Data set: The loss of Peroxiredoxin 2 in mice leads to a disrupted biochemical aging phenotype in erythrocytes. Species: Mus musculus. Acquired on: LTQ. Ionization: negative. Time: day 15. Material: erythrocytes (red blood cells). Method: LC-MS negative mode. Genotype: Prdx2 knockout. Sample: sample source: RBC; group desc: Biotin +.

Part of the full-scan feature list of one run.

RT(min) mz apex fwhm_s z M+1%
5.34 252.6 8.1e5 2 - -
5.34 509.3 5.7e5 1 1 28
5.34 508.4 3.7e5 2 - -
5.34 300.2 2.0e5 1 - -
5.34 251.5 1.7e5 2 - -
5.34 507.3 1.4e5 1 - -
5.34 421.2 1.0e5 1 1 23
5.34 299.3 8.9e4 2 - -
5.34 321.3 3.6e4 1 - -
5.34 373.0 3.4e4 6 - -
5.34 352.2 3.2e4 1 - -
5.34 249.4 2.2e4 3 - -
5.34 459.3 2.2e4 4 - -
5.34 354.6 2.1e4 2 - -
5.34 440.2 1.9e4 1 - -
5.34 474.9 1.8e4 3 - -
5.34 469.4 1.6e4 3 - -
5.35 291.2 1.8e5 2 1 19
5.35 482.2 6.1e4 2 1 25
5.35 250.4 2.8e4 2 - -
5.35 481.2 2.7e4 3 - -
5.35 404.5 2.4e4 5 - -
5.35 314.2 1.9e4 2 - -
5.35 227.3 1.8e6 2 1 16
5.35 273.0 4.7e4 1 1 22
5.35 353.9 1.8e4 3 - -
5.36 278.3 4.7e4 2 - -
5.36 455.2 2.3e4 2 - -
5.37 301.3 2.9e5 1 1 22
5.37 248.3 2.5e4 2 - -
5.37 325.2 3.3e5 2 1 25
5.37 408.8 1.7e4 2 - -
5.37 323.3 1.6e4 5 - -
5.38 293.3 4.6e4 5 1 24
5.38 324.6 3.6e4 3 - -
5.38 387.8 1.8e4 2 - -
5.38 656.3 1.6e4 2 - -
5.39 544.2 7.6e4 1 1 36
5.39 335.3 1.8e4 2 - -
5.40 253.3 7.0e5 2 - -
